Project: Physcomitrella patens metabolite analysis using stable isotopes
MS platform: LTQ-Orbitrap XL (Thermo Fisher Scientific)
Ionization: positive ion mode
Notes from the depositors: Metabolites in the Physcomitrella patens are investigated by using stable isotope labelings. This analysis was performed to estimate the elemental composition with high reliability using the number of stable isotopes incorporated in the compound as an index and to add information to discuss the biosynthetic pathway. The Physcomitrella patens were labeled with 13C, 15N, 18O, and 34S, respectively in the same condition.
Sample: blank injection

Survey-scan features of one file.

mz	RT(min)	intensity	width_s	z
263.185	34.03	4.7e3	21	-
333.246	34.03	3.7e3	38	-
287.185	34.03	3.6e3	80	-
229.191	34.07	1.2e4	10	-
502.265	34.07	3.6e3	41	-
463.310	34.12	5.8e3	467	-
238.201	34.12	3.7e3	38	-
331.190	34.16	6.1e3	10	-
184.961	34.16	3.3e3	26	-
225.112	34.20	3.3e3	51	-
345.191	34.24	3.4e3	67	-
283.190	34.29	5.2e3	38	-
255.195	34.29	4.6e3	74	-
399.238	34.29	3.7e3	18	-
149.023	34.29	3.3e3	28	-
346.259	34.33	1.3e4	210	-
556.333	34.33	4.2e3	282	-
340.264	34.33	3.8e3	18	-
289.237	34.33	3.6e3	90	-
544.348	34.33	3.6e3	18	-
301.201	34.37	7.4e3	33	-
139.112	34.37	4.6e3	64	-
546.291	34.37	3.4e3	141	-
421.318	34.37	3.4e3	33	-
223.118	34.42	3.4e3	23	-
327.180	34.46	3.6e3	159	-
299.149	34.46	3.4e3	67	-
288.253	34.50	1.0e4	31	-
243.195	34.50	4.0e3	21	-
410.238	34.50	3.9e3	26	-
582.385	34.50	3.7e3	44	-
369.227	34.50	3.4e3	23	-
554.317	34.50	3.4e3	44	-
317.252	34.54	6.1e3	74	-
239.128	34.54	6.1e3	77	-
183.989	34.54	4.6e3	243	-
225.185	34.54	3.9e3	31	-
169.977	34.59	4.0e3	46	-
673.481	34.59	3.7e3	192	-
283.118	34.63	4.8e3	13	-
269.138	34.63	4.7e3	392	-
480.157	34.63	4.0e3	98	-
179.107	34.63	3.6e3	199	-
328.275	34.63	3.4e3	31	-
343.212	34.67	4.0e3	77	-
197.154	34.72	9.6e3	23	-
314.233	34.72	7.0e3	365	-
110.522	34.72	5.1e3	84	-
266.233	34.72	4.1e3	80	-
581.345	34.72	3.8e3	67	-
199.169	34.72	3.8e3	18	-
271.190	34.76	1.6e4	51	-
178.035	34.76	4.4e3	23	-
257.175	34.76	3.9e3	76	-
227.164	34.76	3.8e3	64	-
260.222	34.76	3.8e3	13	-
442.293	34.76	3.5e3	97	-
113.060	34.76	3.3e3	64	-
215.164	34.80	9.7e3	21	-
339.235	34.80	3.9e3	148	-
281.051	34.80	3.7e3	126	-
440.285	34.84	3.8e3	92	-
293.211	34.84	3.8e3	13	-
385.222	34.84	3.7e3	13	-
149.023	34.84	3.6e3	46	-
533.315	34.84	3.5e3	33	-
242.284	34.89	1.6e4	10	-
232.980	34.89	1.0e4	36	-
377.273	34.89	3.7e3	89	-
580.369	34.93	1.0e4	724	-
535.331	34.93	4.4e3	136	-
554.176	34.93	3.8e3	85	-
482.296	34.97	1.4e4	430	-
317.196	34.97	1.0e4	10	-
420.296	34.97	6.3e3	971	-
566.317	34.97	6.0e3	171	-
375.293	34.97	5.3e3	220	-
426.289	34.97	5.0e3	225	-
407.247	34.97	4.5e3	202	-
299.185	34.97	4.3e3	169	-
560.307	34.97	4.1e3	94	-
432.223	34.97	4.0e3	84	-
579.357	34.97	4.0e3	15	-
423.278	34.97	4.0e3	28	-
306.228	34.97	3.6e3	26	-
648.359	34.97	3.5e3	18	-
402.249	35.01	1.7e4	929	-
418.280	35.01	1.7e4	884	-
520.348	35.01	1.2e4	753	-
524.307	35.01	5.7e3	431	-
520.275	35.01	4.0e3	123	-
452.249	35.01	3.6e3	67	-
102.128	35.01	3.6e3	18	-
494.333	35.01	3.4e3	49	-
536.343	35.10	1.3e4	580	1
540.338	35.10	9.7e3	130	-
375.257	35.10	6.4e3	327	-
646.380	35.10	4.2e3	48	-
638.375	35.10	3.9e3	51	-
624.359	35.10	3.8e3	64	-
468.317	35.10	3.3e3	31	-
508.189	35.14	1.0e4	317	-
154.119	35.14	5.2e3	33	-
331.231	35.14	5.0e3	120	-
333.210	35.14	4.8e3	464	-
521.315	35.14	4.3e3	380	-
622.344	35.14	4.3e3	97	-
654.406	35.14	4.2e3	54	-
512.307	35.14	3.6e3	31	-
406.335	35.14	3.6e3	44	-
596.364	35.19	6.9e3	226	-
610.380	35.19	5.5e3	231	-
346.186	35.19	4.5e3	107	-
492.353	35.19	4.2e3	62	-
554.354	35.19	4.2e3	31	-
564.302	35.19	4.1e3	36	-
382.244	35.19	4.1e3	33	-
419.247	35.19	4.0e3	120	-
484.312	35.19	3.6e3	33	-
404.301	35.23	5.5e3	288	-
582.348	35.23	4.6e3	442	-
650.411	35.23	4.5e3	71	-
376.197	35.23	4.4e3	26	-
445.120	35.23	3.8e3	59	-
634.416	35.23	3.4e3	54	-
205.143	35.27	9.9e3	13	-
568.333	35.27	5.2e3	447	-
433.299	35.27	5.2e3	148	-
250.201	35.27	4.3e3	10	-
521.352	35.27	4.2e3	69	-
349.241	35.27	3.9e3	102	-
636.359	35.27	3.5e3	74	-
612.359	35.27	3.5e3	41	-
386.217	35.31	5.3e3	307	-
139.112	35.31	3.4e3	18	-
289.201	35.36	4.4e3	89	-
610.343	35.36	4.3e3	248	-
255.195	35.36	3.9e3	40	-
158.154	35.40	6.3e3	18	-
362.290	35.40	5.8e3	81	-
359.299	35.40	4.6e3	38	-
582.385	35.44	4.1e3	35	-
273.259	35.53	8.3e3	17	-
273.247	35.53	7.6e3	17	-
297.170	35.53	4.7e3	171	-
137.132	35.53	3.9e3	53	-
188.617	35.53	3.4e3	33	-
188.633	35.53	3.3e3	33	-
301.285	35.57	1.7e4	22	-
228.188	35.57	1.4e4	17	-
228.204	35.57	1.1e4	15	-
228.186	35.57	1.0e4	7	-
370.259	35.57	8.1e3	311	-
373.241	35.57	7.3e3	482	-
333.246	35.57	4.8e3	23	-
274.251	35.57	4.6e3	17	-
558.364	35.57	3.9e3	22	-
188.636	35.57	3.7e3	20	-
188.631	35.57	3.7e3	35	-
188.634	35.57	3.6e3	74	-
328.121	35.61	1.6e4	15	-
229.180	35.61	1.5e4	22	-
175.148	35.61	1.2e4	20	-
372.238	35.61	1.2e4	447	-
182.588	35.61	1.1e4	17	-
648.359	35.61	4.6e3	51	-
329.280	35.61	4.4e3	15	-
464.249	35.61	4.0e3	106	-
281.123	35.61	3.7e3	22	-
255.243	35.61	3.6e3	10	-
581.345	35.61	3.6e3	71	-
250.178	35.65	1.6e4	20	-
228.209	35.65	6.5e3	15	-
162.074	35.65	6.4e3	20	-
227.164	35.65	6.3e3	43	-
229.193	35.65	6.2e3	15	-
228.213	35.65	5.6e3	15	-
179.107	35.65	5.1e3	81	-
455.385	35.65	4.9e3	10	-
315.264	35.65	4.4e3	15	-
109.101	35.65	4.1e3	12	-
228.184	35.69	4.5e3	17	-
215.164	35.73	4.9e3	74	-
246.134	35.73	3.7e3	51	-
188.638	35.73	3.6e3	35	-
662.375	35.73	3.5e3	64	-
188.626	35.73	3.4e3	48	-
169.977	35.86	4.3e3	41	-
139.112	35.86	4.1e3	46	-
598.380	35.86	3.6e3	112	-
372.274	35.90	1.5e4	470	-
344.280	35.90	5.2e3	102	-
434.170	35.90	4.7e3	79	-
554.317	35.90	4.1e3	115	-
125.986	35.90	4.0e3	123	-
447.315	35.90	3.4e3	23	-
262.238	35.94	8.0e3	10	-
403.252	35.94	4.4e3	430	-
420.223	35.94	3.8e3	56	-
338.290	35.94	3.5e3	23	-
360.274	35.99	1.0e4	375	-
392.301	35.99	7.6e3	495	-
538.359	35.99	5.9e3	436	-
508.275	35.99	5.1e3	525	-
440.286	35.99	4.1e3	28	-
516.353	35.99	4.0e3	13	-
276.217	35.99	3.7e3	39	-
388.233	36.03	1.6e4	690	-
566.354	36.03	5.8e3	167	-
171.138	36.03	4.8e3	143	-
624.359	36.03	3.9e3	72	-
590.317	36.03	3.8e3	28	-
582.385	36.03	3.5e3	18	-
376.306	36.07	7.6e3	144	-
384.238	36.07	4.6e3	74	-
583.206	36.07	4.6e3	69	-
416.374	36.07	4.5e3	69	-
608.328	36.07	4.0e3	18	-
385.222	36.07	3.7e3	21	-
494.333	36.07	3.7e3	28	-
562.395	36.07	3.6e3	41	-
308.207	36.07	3.6e3	15	-
708.417	36.07	3.6e3	23	-
418.298	36.12	1.2e4	294	1
386.254	36.12	1.2e4	751	-
524.343	36.12	1.1e4	177	-
434.311	36.12	1.0e4	282	-
465.289	36.12	6.6e3	205	-
507.336	36.12	5.7e3	447	-
454.338	36.12	5.3e3	15	-
406.335	36.12	5.1e3	72	-
522.364	36.12	4.7e3	225	-
484.312	36.12	3.7e3	36	-
272.222	36.16	1.2e4	13	-
426.306	36.16	5.0e3	18	-
241.074	36.16	4.2e3	15	-
308.243	36.16	3.9e3	23	-
163.991	36.16	3.5e3	23	-
355.230	36.20	7.8e3	384	-
463.273	36.20	3.8e3	46	-
564.302	36.20	3.7e3	56	-
622.380	36.24	4.9e3	215	-
351.220	36.24	4.0e3	33	-
184.003	36.24	4.0e3	44	-
537.346	36.24	3.6e3	28	-
223.118	36.29	3.8e3	18	-
582.207	36.33	1.4e4	760	-
257.175	36.33	5.7e3	70	-
650.375	36.33	5.6e3	290	-
198.419	36.33	5.5e3	46	-
461.294	36.33	5.2e3	410	-
604.333	36.33	4.9e3	300	-
370.222	36.33	4.8e3	205	-
377.236	36.33	4.6e3	10	-
258.170	36.33	4.2e3	49	-
646.380	36.33	4.2e3	69	-
402.212	36.33	3.8e3	53	-
167.107	36.33	3.5e3	61	-
302.233	36.37	1.6e4	33	-
564.374	36.37	9.3e3	668	-
458.275	36.37	8.7e3	658	-
516.281	36.37	4.9e3	202	-
572.343	36.37	4.3e3	126	-
344.269	36.37	4.2e3	21	-
369.227	36.37	3.6e3	23	-
602.390	36.37	3.5e3	18	-
433.263	36.37	3.5e3	57	-
634.416	36.37	3.4e3	74	-
316.285	36.42	1.5e4	10	-
546.291	36.42	4.0e3	123	-
281.051	36.42	3.9e3	88	-
435.278	36.42	3.5e3	18	-
431.283	36.42	3.3e3	33	-
464.322	36.46	9.0e3	314	-
418.316	36.46	6.3e3	575	-
523.331	36.46	6.0e3	294	-
442.280	36.46	5.1e3	132	-
451.310	36.46	4.8e3	72	-
414.249	36.46	4.7e3	179	-
622.343	36.46	4.7e3	118	-
376.197	36.46	3.9e3	36	-
486.270	36.46	3.5e3	28	-
484.312	36.46	3.4e3	23	-
300.217	36.50	1.2e4	26	-
279.093	36.50	5.3e3	13	-
407.283	36.50	4.0e3	39	-
514.301	36.50	3.9e3	69	-
373.278	36.50	3.8e3	66	-
452.249	36.50	3.4e3	33	-
622.416	36.54	3.5e3	90	-
534.327	36.59	1.5e4	878	-
286.238	36.59	8.7e3	55	-
287.185	36.59	4.8e3	134	-
638.411	36.59	4.7e3	64	-
636.359	36.59	4.5e3	74	-
662.375	36.59	4.3e3	106	-
110.522	36.59	4.0e3	13	-
329.232	36.59	3.4e3	51	-
358.222	36.63	1.1e4	616	-
339.235	36.63	3.7e3	23	-
400.306	36.63	3.6e3	23	-
594.385	36.67	7.5e3	155	-
378.285	36.67	5.7e3	160	-
316.093	36.67	5.0e3	376	-
632.400	36.67	4.6e3	72	-
283.190	36.67	4.3e3	71	-
358.249	36.67	3.9e3	13	-
554.353	36.67	3.8e3	30	-
516.353	36.67	3.8e3	55	-
510.291	36.72	4.5e3	27	-
239.128	36.72	3.7e3	41	-
344.316	36.72	3.5e3	20	-
229.180	36.76	4.6e3	20	-
155.143	36.76	3.7e3	22	-
245.138	36.76	3.5e3	31	-
246.134	36.80	4.3e3	51	-
666.406	36.80	3.6e3	64	-
198.414	36.84	5.3e3	20	-
356.243	36.84	4.4e3	183	-
353.236	36.84	4.3e3	98	-
281.175	36.84	3.9e3	18	-
299.185	36.84	3.9e3	30	-
201.112	36.84	3.5e3	18	-
673.480	36.89	4.3e3	44	-
313.165	36.89	3.8e3	31	-
316.175	36.89	3.4e3	41	-
632.364	36.93	4.6e3	138	-
582.385	36.93	4.0e3	41	-
584.204	36.93	3.9e3	43	-
476.249	36.93	3.9e3	99	-
255.123	36.93	3.7e3	22	-
618.348	36.97	4.9e3	149	-
315.180	36.97	4.5e3	183	-
163.991	36.97	4.2e3	12	-
590.317	36.97	3.5e3	52	-
520.276	36.97	3.4e3	39	-
425.136	37.01	8.1e3	9	-
432.221	37.01	6.0e3	17	-
110.522	37.01	4.4e3	17	-
386.290	37.01	4.0e3	12	-
385.222	37.01	3.7e3	42	-
409.162	37.05	1.6e4	12	-
371.327	37.05	1.5e4	12	-
165.076	37.05	1.5e4	12	-
328.212	37.05	1.1e4	313	-
369.170	37.05	1.1e4	9	-
474.249	37.05	1.0e4	9	-
281.102	37.05	1.0e4	9	-
488.264	37.05	9.6e3	9	-
105.070	37.05	9.1e3	9	-
460.269	37.05	7.9e3	9	-
188.620	37.05	4.3e3	36	-
188.614	37.05	3.6e3	36	-
188.611	37.05	3.4e3	24	-
205.107	37.09	9.6e3	159	-
325.256	37.09	3.4e3	46	-
385.285	37.13	9.6e3	7	-
184.003	37.13	3.5e3	29	-
239.128	37.13	3.5e3	24	-
322.295	37.17	7.6e3	19	-
442.293	37.17	3.4e3	19	-
294.274	37.21	1.4e4	14	-
294.253	37.21	1.2e4	19	-
297.170	37.21	4.4e3	64	-
226.155	37.21	4.4e3	62	-
188.638	37.21	4.0e3	39	-
115.112	37.25	1.1e4	21	-
336.274	37.25	1.0e4	21	-
295.261	37.25	8.8e3	14	-
172.580	37.25	7.4e3	14	-
117.091	37.25	4.8e3	19	-
188.629	37.25	4.4e3	106	-
188.622	37.25	4.2e3	103	-
245.138	37.25	4.1e3	22	-
175.133	37.25	3.7e3	10	-
188.620	37.25	3.7e3	136	-
294.272	37.29	1.7e4	19	-
249.213	37.29	1.3e4	17	-
350.290	37.29	8.0e3	19	-
294.279	37.29	7.7e3	19	-
294.247	37.29	6.8e3	19	-
294.242	37.29	5.9e3	12	-
349.131	37.29	5.7e3	12	-
287.162	37.33	7.4e3	22	-
294.248	37.33	7.1e3	14	-
249.215	37.33	6.3e3	17	-
249.194	37.33	5.5e3	14	-
249.223	37.33	5.0e3	10	-
249.190	37.33	4.5e3	17	-
249.198	37.37	8.3e3	22	-
465.289	37.37	6.1e3	158	-
447.278	37.37	5.7e3	255	-
188.632	37.37	4.8e3	51	-
281.123	37.37	4.3e3	75	-
362.290	37.37	4.2e3	72	-
297.206	37.37	4.2e3	25	-
188.636	37.37	4.2e3	17	-
188.626	37.37	4.2e3	77	-
188.635	37.37	4.1e3	106	-
654.406	37.37	4.0e3	34	-
